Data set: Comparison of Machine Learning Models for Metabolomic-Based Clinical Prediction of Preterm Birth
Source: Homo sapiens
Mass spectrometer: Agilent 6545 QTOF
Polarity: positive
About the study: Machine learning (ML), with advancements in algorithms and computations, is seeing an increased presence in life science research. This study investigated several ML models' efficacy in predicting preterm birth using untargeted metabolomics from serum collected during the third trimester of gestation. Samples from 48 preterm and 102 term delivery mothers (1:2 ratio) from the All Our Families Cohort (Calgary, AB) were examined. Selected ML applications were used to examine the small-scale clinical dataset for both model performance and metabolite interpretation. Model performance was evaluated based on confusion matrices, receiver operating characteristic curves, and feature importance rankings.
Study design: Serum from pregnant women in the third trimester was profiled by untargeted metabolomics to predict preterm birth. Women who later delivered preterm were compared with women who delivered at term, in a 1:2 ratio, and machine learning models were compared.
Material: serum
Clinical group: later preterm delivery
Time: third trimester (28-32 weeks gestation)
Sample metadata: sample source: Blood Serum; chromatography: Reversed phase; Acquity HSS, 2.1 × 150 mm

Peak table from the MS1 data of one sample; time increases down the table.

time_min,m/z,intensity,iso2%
4.76,451.216,1.0e3,-
4.77,126.091,5.0e3,-
4.77,251.175,3.9e3,-
4.77,592.344,9.7e2,-
4.77,726.414,8.9e2,-
4.77,839.480,1.7e3,-
4.77,554.249,1.5e3,-
4.77,830.978,1.3e3,-
4.77,382.484,1.1e3,-
4.78,495.276,1.2e3,-
4.78,735.438,4.0e3,-
4.79,391.192,3.1e3,-
4.79,791.998,1.6e3,-
4.79,789.461,9.4e2,-
4.79,269.135,6.3e3,-
4.79,886.511,1.4e3,-
4.79,895.516,1.3e3,-
4.79,583.292,8.8e2,-
4.80,306.205,4.2e3,-
4.80,432.707,3.3e3,-
4.80,666.270,3.1e3,-
4.80,655.278,2.8e3,-
4.80,345.150,2.6e3,-
4.80,791.797,1.7e3,-
4.80,449.837,1.7e3,-
4.80,792.199,1.4e3,-
4.80,414.234,1.1e3,-
4.80,211.141,1.1e3,-
4.80,642.869,1.0e3,-
4.81,451.680,2.4e3,-
4.81,301.456,1.9e3,-
4.81,127.074,1.4e3,-
4.81,189.050,1.2e3,-
4.81,260.139,1.1e3,-
4.81,674.251,1.1e3,-
4.81,886.388,1.1e3,-
4.81,122.058,2.4e3,-
4.81,161.057,1.9e3,-
4.82,165.088,3.1e3,-
4.82,197.078,2.1e3,-
4.82,251.124,5.6e3,-
4.82,215.125,1.6e3,-
4.82,895.014,1.4e3,-
4.82,886.010,1.2e3,-
4.82,950.548,1.1e3,-
4.82,580.344,1.0e3,-
4.83,311.079,9.5e2,-
4.83,203.066,1.8e3,-
4.83,453.342,1.2e3,-
4.83,219.060,9.2e2,-
4.83,197.048,9.0e2,-
4.84,613.338,3.6e3,-
4.84,95.085,3.1e3,-
4.84,318.164,2.7e3,-
4.84,212.126,1.7e3,-
4.84,483.274,1.4e3,-
4.84,941.543,1.4e3,-
4.84,219.122,1.2e3,-
4.84,416.284,1.1e3,-
4.84,123.080,3.8e3,-
4.84,224.125,3.5e3,-
4.84,297.179,3.0e3,-
4.84,151.075,2.0e3,-
4.84,788.465,1.6e3,-
4.84,847.505,1.3e3,-
4.84,184.133,1.2e3,-
4.84,144.549,1.2e3,-
4.84,951.050,1.1e3,-
4.84,105.070,1.0e3,-
4.84,120.034,9.6e2,-
4.84,887.012,8.8e2,-
4.85,201.112,5.2e3,-
4.85,957.570,2.0e3,-
4.85,263.086,1.8e3,-
4.85,137.059,1.7e3,-
4.85,140.546,1.1e3,-
4.86,273.130,5.4e3,-
4.86,226.076,3.0e3,-
4.86,172.133,2.7e3,-
4.86,247.055,2.1e3,-
4.86,538.808,1.8e3,-
4.86,109.101,1.2e3,-
4.86,942.045,1.1e3,-
4.86,698.403,9.1e2,-
4.87,347.159,1.2e3,-
4.87,271.060,6.1e3,-
4.87,352.164,4.3e3,-
4.87,461.292,9.3e2,-
4.88,317.156,3.3e3,-
4.88,846.504,2.7e3,-
4.88,372.224,1.7e3,-
4.88,394.195,1.3e3,-
4.89,227.088,1.5e3,-
4.89,140.107,8.9e2,-
4.90,315.135,2.1e3,-
4.90,182.190,1.3e3,-
4.90,594.343,1.8e3,-
4.90,182.087,1.7e3,-
4.91,809.471,9.0e2,-
4.92,899.532,1.0e3,-
